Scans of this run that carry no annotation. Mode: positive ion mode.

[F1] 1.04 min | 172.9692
138.9553:100 156.9670:57 84.9667:46 170.9691:45 124.9736:44 97.9640:28 102.9693:27 128.9849:21

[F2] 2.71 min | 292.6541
110.0753:100 166.0618:57 237.1340:49 220.1048:36 223.1551:35 134.0487:30 251.1483:29 164.1201:19 178.1327:17 176.1245:16 209.1403:15 167.0676:13 210.1287:11 120.0866:11 138.0687:9 111.0777:9 152.1063:9 165.1239:8 152.8934:7 221.1158:7 144.9253:7 93.0559:7 196.0261:7 234.9470:7 276.9066:7 279.1494:7 119.0799:7 245.2227:7 85.0695:6 177.9007:6 286.0177:6 224.1528:6 233.0756:6 86.1029:6 198.0632:6 204.9301:6

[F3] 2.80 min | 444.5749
129.1059:100 185.1665:80 86.1026:29 161.0950:28 339.1359:26 186.1705:24 213.1612:19 180.1180:19 201.1245:16 244.1274:16 202.0818:16 289.1830:15 228.1330:15 321.1226:15 389.1331:15 226.1178:14 130.1087:13 102.0603:13 145.0624:12 398.1970:11 227.0659:11 313.1476:11 159.0818:11 198.1213:11 120.0849:10 187.0743:10 274.1018:10 185.1385:10 415.2559:9 381.2070:9 242.1813:9 429.1973:9 155.1160:8 84.0869:8 173.1332:7 238.0763:7

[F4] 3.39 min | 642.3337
494.8348:100 258.1426:92 169.1278:75 359.1767:72 217.1389:69 258.1093:60 185.9906:53 259.1329:51 446.8839:49 518.4823:49 316.1057:45 543.5204:43 496.2388:41

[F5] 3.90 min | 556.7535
237.1233:100 265.1132:24 136.0780:24 110.0758:20 285.1324:18 235.1197:14 497.2166:13 238.1231:12 383.1863:11 257.1434:9 209.1015:9 84.0524:9 192.1056:9 266.1207:8 106.0564:8 412.1910:8 120.0804:8 174.0917:7 283.1452:7 338.1451:7 291.1699:6 382.1807:6 272.2222:6 302.1570:5 499.2192:5 252.1426:5 382.8946:5 87.1075:5 137.0815:5 132.1012:5 101.0765:5 249.1246:5 266.1513:5 187.0712:5 152.1395:5 171.0980:5

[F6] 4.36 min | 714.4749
260.1053:100 129.1050:67 201.1236:46 104.0582:42 102.0594:36 136.0786:34 186.1255:29 215.1382:29 373.1890:25 203.0680:24 149.0780:23 181.1014:23 229.1152:22 243.1328:21 300.1155:21 86.1003:19 214.1552:18 187.1453:18 442.2937:18 602.3369:18 261.1608:17 209.0941:17 619.3295:17 185.0910:16 520.2546:16 84.0857:15 157.1005:15 232.1111:14 243.0779:13 374.1868:13 261.1095:12 411.1550:12 87.0598:12 110.0728:11 344.1735:11 514.2627:11

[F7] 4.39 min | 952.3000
260.1068:100 373.1882:33 129.1061:33 149.0750:29 86.1023:27 243.1325:22 104.0562:19 215.1341:18 300.1137:18 243.0836:17 520.2545:17 262.1625:16 187.1436:15 344.1803:15 725.9243:13 229.1174:13 790.9987:12 242.1521:12 262.0999:11 102.0596:11 261.0980:11 543.2799:10 458.2227:10 244.0889:9 373.1487:9 357.1755:9 389.2308:9 232.1077:9 241.1394:8 299.1860:8 358.1684:8 247.1407:8 84.0869:8 310.2108:8 399.1955:8 401.1779:8

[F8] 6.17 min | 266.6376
184.0741:100 216.9768:35 104.1113:31 125.0018:30 190.9658:28 154.9403:21 162.9484:19 131.0094:18 163.0181:17 86.1034:13 198.9637:12 192.9599:11 112.9957:10 210.9296:10 258.0396:9 105.1108:9 210.9707:9 118.9291:8 149.0135:7 211.1078:7 167.0683:7 238.9200:7 136.9385:7 153.0027:7 203.1418:7 228.9811:7 102.9746:7 254.9959:7 253.0055:6 174.9095:6 151.0330:6 235.0384:6 245.0468:6 135.1144:6 127.0369:6 212.9184:6

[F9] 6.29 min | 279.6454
184.0748:100 216.9797:38 240.0994:32 125.0034:27 104.1120:24 181.0272:21 190.9643:13 228.9784:13 112.9963:12 198.9659:11 185.0769:9 203.9373:7 149.0170:7 86.1002:7 201.9245:6 241.1078:6 136.9315:6 169.9344:6 180.9570:6 257.1043:5 246.9880:5 154.9442:5 213.9274:5 172.9548:4 81.0746:4 210.9646:4 105.0055:4

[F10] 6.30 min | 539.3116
483.2462:100 146.9851:81 337.2743:42 484.2477:16 359.2508:15 104.1110:11 424.4781:9 480.4623:9 483.1835:7 507.5054:7 360.2556:7 184.0671:6 442.4805:6 240.1043:6 482.2625:6 478.3373:5 536.7775:5 95.0921:5 445.3154:5 509.7079:5 204.9872:5 481.4644:5 377.7756:5 496.8259:4

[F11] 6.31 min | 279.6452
184.0721:100 125.0021:52 190.9652:49 216.9786:35 149.0144:25 104.1104:23 240.0976:21 185.0761:20 136.9347:18 228.9815:18 181.0296:17 172.9456:16 195.9208:16 112.9946:14 257.1068:14 228.9308:13 162.9519:12 204.0736:12 246.9954:12 210.9719:11 131.0043:11 166.0653:10 154.9459:10 240.0294:10 241.0970:8 86.1025:8 81.0776:8 169.9351:8 198.9711:8 95.0917:7 133.9147:7 133.1044:7 227.0994:7 213.9163:6 244.0915:6 130.0303:6

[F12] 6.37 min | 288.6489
184.0738:100 214.9422:90 256.0020:71 252.9552:43 104.1131:32 240.1033:27 125.0025:24 181.0298:22 237.9971:21 272.9838:21 274.0224:20 196.9312:18 232.9512:17 269.0058:16 166.0600:14 140.9876:14 206.9425:14 155.0025:13 270.9661:13 105.0746:12 206.9234:10 188.9234:10 257.0025:10 161.0067:10 281.1004:10 225.9607:10 192.9948:9 258.0014:9 95.0900:9 185.0692:9 244.0049:9 86.1013:9 230.9579:9 236.9974:9 143.0014:8 231.9324:8

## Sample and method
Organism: Mus musculus
MS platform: maXis 4G
Material: blood
Treatment: PLT bile acid gavage
Extract: methanol-water (7:3)
Study: Bile acids gavage experiment
Repository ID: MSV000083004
